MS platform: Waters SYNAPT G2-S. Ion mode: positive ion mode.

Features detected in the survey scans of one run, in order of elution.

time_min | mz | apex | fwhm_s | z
14.17 | 766.655 | 2.7e3 | 32 | -
14.17 | 773.531 | 7.4e2 | 8 | -
14.17 | 617.512 | 7.0e2 | 2 | -
14.18 | 240.233 | 1.0e3 | 47 | -
14.18 | 589.483 | 5.9e2 | 20 | -
14.19 | 607.557 | 1.5e3 | 19 | -
14.19 | 909.715 | 1.3e3 | 26 | 1
14.19 | 493.388 | 8.5e2 | 11 | -
14.19 | 930.729 | 5.7e2 | 5 | -
14.19 | 730.932 | 1.6e3 | 7 | -
14.19 | 761.923 | 9.2e2 | 7 | 1
14.20 | 792.670 | 1.5e3 | 21 | 1
14.20 | 953.729 | 6.3e2 | 5 | -
14.20 | 493.392 | 5.7e2 | 4 | -
14.20 | 767.659 | 1.6e3 | 33 | -
14.20 | 1131.787 | 1.1e3 | 4 | -
14.20 | 575.502 | 1.0e3 | 10 | -
14.20 | 955.723 | 9.4e2 | 5 | -
14.22 | 603.540 | 7.7e2 | 4 | -
14.23 | 955.756 | 6.2e2 | 3 | 1
14.23 | 383.331 | 2.3e3 | 40 | -
14.23 | 927.728 | 9.5e2 | 6 | -
14.23 | 743.945 | 7.6e2 | 4 | -
14.23 | 731.932 | 5.9e2 | 7 | -
14.24 | 888.566 | 1.2e3 | 9 | -
14.24 | 791.565 | 1.2e3 | 13 | 1
14.24 | 473.400 | 1.1e3 | 15 | -
14.24 | 771.611 | 1.0e3 | 10 | -
14.24 | 883.703 | 6.2e2 | 7 | -
14.24 | 926.707 | 6.1e2 | 4 | -
14.24 | 731.941 | 5.8e2 | 4 | -
14.25 | 813.598 | 6.8e2 | 4 | -
14.25 | 413.267 | 6.7e2 | 3 | -
14.25 | 941.684 | 5.9e2 | 3 | -
14.25 | 605.551 | 1.4e4 | 79 | -
14.25 | 951.710 | 6.5e2 | 1 | -
14.25 | 762.423 | 6.1e2 | 13 | 2
14.25 | 604.539 | 5.9e2 | 3 | -
14.27 | 632.565 | 7.0e2 | 3 | -
14.27 | 799.547 | 6.0e2 | 7 | -
14.27 | 580.538 | 1.7e3 | 28 | -
14.27 | 812.548 | 6.1e2 | 9 | -
14.27 | 941.708 | 5.7e2 | 14 | -
14.27 | 928.713 | 1.7e3 | 3 | 1
14.27 | 629.550 | 9.0e2 | 5 | -
14.27 | 912.745 | 6.3e2 | 2 | -
14.27 | 656.571 | 6.0e2 | 10 | -
14.27 | 885.717 | 5.9e2 | 2 | -
14.28 | 369.349 | 6.9e2 | 3 | -
14.28 | 630.555 | 6.6e2 | 7 | -
14.28 | 1132.790 | 6.3e2 | 21 | 1
14.28 | 813.546 | 9.0e2 | 4 | -
14.28 | 954.726 | 8.6e2 | 12 | -
14.28 | 913.738 | 6.7e2 | 7 | 1
14.28 | 943.712 | 6.2e2 | 3 | -
14.28 | 951.726 | 5.7e2 | 6 | -
14.29 | 910.716 | 9.1e2 | 9 | -
14.29 | 793.678 | 7.5e2 | 7 | -
14.29 | 608.358 | 6.1e2 | 5 | -
14.29 | 631.566 | 1.7e3 | 25 | -
14.29 | 280.097 | 8.7e2 | 23 | -
14.29 | 927.740 | 6.6e2 | 2 | 1
14.29 | 925.705 | 1.0e3 | 3 | -
14.29 | 930.743 | 8.4e2 | 6 | -
14.29 | 283.263 | 6.0e2 | 6 | -
14.29 | 937.748 | 5.7e2 | 7 | -
14.30 | 430.388 | 8.6e2 | 8 | 1
14.30 | 909.549 | 5.9e2 | 12 | -
14.31 | 929.747 | 1.4e3 | 4 | -
14.31 | 607.355 | 1.2e3 | 6 | -
14.31 | 430.392 | 8.4e2 | 9 | 1
14.31 | 655.568 | 9.0e2 | 9 | -
14.31 | 912.733 | 8.8e2 | 13 | -
14.36 | 731.428 | 7.0e2 | 2 | -
14.37 | 787.584 | 6.1e2 | 9 | -
14.37 | 577.518 | 1.3e3 | 5 | -
14.37 | 927.709 | 1.5e3 | 2 | -
14.38 | 1131.794 | 6.1e2 | 3 | -
14.40 | 929.704 | 6.6e2 | 6 | -
14.40 | 928.720 | 1.2e3 | 5 | -
14.40 | 580.538 | 8.0e2 | 8 | -
14.41 | 383.333 | 1.2e3 | 1 | -
14.43 | 911.736 | 1.1e3 | 2 | -
14.43 | 909.705 | 5.7e2 | 4 | -
14.43 | 605.608 | 6.3e2 | 3 | -
14.45 | 927.721 | 1.0e3 | 3 | -
14.45 | 622.793 | 6.8e2 | 4 | -
14.50 | 365.278 | 1.2e3 | 3 | 1
14.50 | 161.060 | 6.2e2 | 4 | -
14.51 | 98.976 | 3.7e3 | 6 | -
14.51 | 140.002 | 6.1e2 | 8 | -
14.51 | 517.695 | 1.5e3 | 5 | -
14.51 | 256.965 | 6.8e2 | 3 | -
14.53 | 1006.350 | 6.7e2 | 3 | -
14.53 | 510.688 | 5.8e2 | 5 | -
14.53 | 1034.383 | 1.7e3 | 7 | 1
14.53 | 503.681 | 6.6e2 | 4 | -
14.54 | 403.537 | 6.8e2 | 3 | -
14.54 | 187.145 | 6.7e2 | 7 | -
14.54 | 837.148 | 5.9e2 | 2 | -
14.54 | 518.196 | 7.1e2 | 5 | -
14.54 | 418.575 | 6.4e2 | 3 | 2
14.54 | 606.555 | 5.9e2 | 2 | -
14.56 | 428.037 | 2.5e3 | 13 | -
14.56 | 1056.378 | 5.8e2 | 2 | -
14.56 | 768.122 | 1.4e4 | 6 | 1
14.56 | 790.104 | 3.7e3 | 5 | 1
14.56 | 384.565 | 2.4e3 | 7 | 2
14.56 | 836.149 | 1.7e3 | 5 | -
14.56 | 261.127 | 1.3e3 | 4 | -
14.57 | 812.088 | 1.5e3 | 4 | -
14.57 | 508.004 | 1.0e3 | 5 | -
14.61 | 380.118 | 2.2e3 | 8 | -
14.61 | 949.482 | 1.2e3 | 4 | -
14.61 | 1061.282 | 1.0e3 | 3 | -
14.62 | 759.230 | 2.8e3 | 6 | -
14.62 | 366.140 | 1.6e3 | 4 | -
14.74 | 889.095 | 1.1e3 | 3 | -
14.80 | 945.347 | 9.1e2 | 3 | -
14.91 | 901.661 | 1.1e3 | 1 | -
